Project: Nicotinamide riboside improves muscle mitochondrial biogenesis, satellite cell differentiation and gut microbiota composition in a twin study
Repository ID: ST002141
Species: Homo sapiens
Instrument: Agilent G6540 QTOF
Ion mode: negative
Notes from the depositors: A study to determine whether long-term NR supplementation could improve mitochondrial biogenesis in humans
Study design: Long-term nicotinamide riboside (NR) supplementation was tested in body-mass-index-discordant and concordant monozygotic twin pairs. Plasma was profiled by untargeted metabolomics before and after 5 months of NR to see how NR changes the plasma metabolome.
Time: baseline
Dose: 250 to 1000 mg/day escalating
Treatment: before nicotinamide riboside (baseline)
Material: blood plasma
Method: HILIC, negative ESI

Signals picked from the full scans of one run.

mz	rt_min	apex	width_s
318.986	7.68	8.9e2	14
617.008	7.68	8.5e2	4
534.997	7.68	8.2e2	37
634.994	7.69	9.1e2	25
556.992	7.69	8.1e2	10
228.992	7.70	1.0e3	13
531.006	7.70	8.7e2	5
388.994	7.71	9.0e2	6
468.993	7.71	8.8e2	15
644.998	7.71	8.2e2	46
268.987	7.72	8.6e2	12
356.998	7.73	9.6e2	24
432.993	7.73	8.4e2	8
662.999	7.74	9.5e2	31
244.989	7.74	9.0e2	7
603.004	7.74	8.5e2	6
372.995	7.74	8.2e2	23
428.993	7.75	9.2e2	9
308.999	7.76	1.1e3	26
482.993	7.76	8.5e2	12
560.996	7.77	8.6e2	13
573.002	7.77	8.1e2	5
440.994	7.79	1.1e3	17
418.992	7.79	9.2e2	6
294.984	7.80	9.8e2	28
456.995	7.80	9.2e2	21
350.994	7.81	9.6e2	3
544.994	7.81	8.6e2	7
400.995	7.82	1.0e3	21
394.995	7.82	1.0e3	17
488.994	7.82	9.5e2	37
370.995	7.82	8.4e2	32
554.998	7.82	8.4e2	24
244.986	7.83	1.3e3	6
396.997	7.83	9.1e2	10
470.995	7.83	8.2e2	18
620.997	7.84	8.9e2	15
611.003	7.84	8.8e2	9
404.998	7.85	8.6e2	8
436.999	7.86	8.8e2	17
338.993	7.87	1.0e3	10
604.997	7.87	8.5e2	27
430.999	7.87	8.2e2	5
502.992	7.88	1.1e3	7
264.992	7.89	1.3e3	56
422.994	7.89	9.1e2	3
600.996	7.89	8.6e2	24
542.997	7.89	8.5e2	15
350.994	7.90	8.6e2	17
382.996	7.91	8.3e2	10
336.859	7.93	1.1e3	5
654.998	7.94	8.6e2	17
537.001	7.94	8.5e2	10
491.000	7.94	8.5e2	8
434.992	7.95	9.4e2	18
376.991	7.95	8.4e2	29
570.999	7.96	9.2e2	39
623.000	7.96	8.8e2	10
520.997	7.96	8.1e2	45
516.998	7.97	9.0e2	28
550.995	7.97	8.3e2	10
322.993	7.97	8.2e2	9
523.002	7.98	9.2e2	7
404.999	7.98	8.8e2	9
562.994	7.98	8.4e2	18
358.995	7.99	1.0e3	32
432.995	7.99	9.9e2	13
725.000	7.99	9.2e2	7
382.994	7.99	9.1e2	6
400.991	7.99	8.3e2	21
294.988	7.99	8.1e2	8
483.003	8.00	8.9e2	6
226.994	8.00	8.5e2	15
292.988	8.01	9.7e2	13
268.986	8.01	9.2e2	20
324.997	8.01	8.6e2	6
468.993	8.01	8.2e2	9
318.988	8.04	8.6e2	7
350.988	8.04	8.6e2	6
463.000	8.04	8.4e2	13
472.997	8.05	9.9e2	31
578.993	8.05	8.8e2	5
547.001	8.05	8.2e2	12
374.993	8.06	9.7e2	9
490.994	8.06	9.4e2	48
341.002	8.06	8.2e2	12
619.002	8.07	8.7e2	17
423.003	8.07	8.6e2	9
642.993	8.07	8.4e2	7
134.865	8.09	8.8e2	35
538.830	8.12	1.1e3	4
338.995	8.15	8.5e2	5
294.986	8.16	9.3e2	20
276.991	8.19	9.7e2	7
364.992	8.19	9.2e2	4
356.994	8.19	8.8e2	24
296.996	8.21	1.0e3	25
368.990	8.22	8.2e2	11
383.002	8.23	8.4e2	7
162.839	8.26	9.3e2	9
259.001	8.26	8.6e2	12
374.994	8.28	1.1e3	12
487.000	8.29	9.5e2	7
458.992	8.33	9.2e2	23
376.986	8.33	9.1e2	7
356.997	8.34	1.2e3	9
716.996	8.34	9.2e2	13
522.996	8.34	8.2e2	23
355.000	8.35	1.0e3	6
388.999	8.35	8.5e2	2
390.998	8.36	1.0e3	33
1033.988	8.37	1.2e3	82
628.997	8.37	9.1e2	6
454.999	8.37	8.4e2	13
484.996	8.37	8.3e2	5
508.995	8.37	8.2e2	7
318.988	8.39	1.0e3	13
432.997	8.39	8.1e2	14
400.992	8.40	8.4e2	6
368.992	8.42	9.3e2	16
294.982	8.42	8.5e2	7
218.989	8.43	1.1e3	6
615.000	8.44	8.3e2	26
584.995	8.44	8.2e2	13
452.998	8.44	8.2e2	24
374.990	8.45	1.1e3	19
420.997	8.45	8.1e2	12
514.997	8.47	9.1e2	14
334.995	8.47	8.7e2	8
336.993	8.48	9.5e2	9
440.997	8.49	1.0e3	20
406.993	8.49	9.1e2	21
488.993	8.50	8.6e2	6
428.995	8.50	8.2e2	4
418.994	8.52	8.5e2	6
596.994	8.52	8.4e2	14
92.007	8.52	8.4e2	6
244.990	8.52	8.1e2	3
687.009	8.53	8.7e2	12
346.995	8.56	8.3e2	12
392.986	8.56	8.2e2	21
244.987	8.58	9.1e2	7
360.994	8.58	8.3e2	9
416.999	8.60	9.0e2	19
574.996	8.61	9.3e2	34
376.990	8.63	1.1e3	23
600.994	8.65	8.8e2	31
344.984	8.66	9.3e2	7
390.997	8.66	9.1e2	32
523.000	8.66	8.4e2	11
488.998	8.66	8.2e2	6
496.998	8.66	8.1e2	23
394.994	8.67	8.5e2	9
322.992	8.67	8.5e2	7
456.995	8.68	9.1e2	47
341.001	8.68	8.4e2	4
636.998	8.69	8.2e2	28
420.993	8.69	8.1e2	14
352.999	8.70	8.6e2	7
396.998	8.71	1.0e3	4
546.995	8.71	9.9e2	7
338.992	8.71	9.6e2	6
294.984	8.71	9.2e2	18
446.990	8.71	8.6e2	8
492.998	8.71	8.5e2	19
466.995	8.72	8.3e2	7
422.994	8.74	1.0e3	10
570.993	8.74	8.4e2	15
244.985	8.75	9.6e2	4
368.995	8.75	8.6e2	5
516.998	8.75	8.6e2	16
358.996	8.76	1.1e3	20
356.997	8.77	1.0e3	25
374.995	8.77	8.9e2	3
418.996	8.77	8.7e2	7
300.993	8.78	1.0e3	32
602.996	8.78	8.3e2	21
314.991	8.79	1.0e3	8
452.993	8.80	8.9e2	8
376.986	8.80	8.3e2	9
677.004	8.80	8.2e2	12
400.988	8.81	8.3e2	4
624.998	8.82	9.8e2	11
528.995	8.82	8.6e2	11
448.999	8.82	8.3e2	28
472.998	8.83	8.2e2	56
296.997	8.84	9.7e2	44
424.991	8.84	9.4e2	4
474.991	8.84	8.6e2	12
298.994	8.85	8.6e2	7
596.998	8.85	8.1e2	3
522.999	8.86	8.9e2	33
473.003	8.87	8.4e2	7
368.996	8.88	9.1e2	4
244.987	8.88	8.9e2	12
226.993	8.88	8.1e2	12
350.993	8.89	9.5e2	26
482.989	8.89	9.1e2	8
338.998	8.89	8.5e2	9
326.993	8.90	8.9e2	4
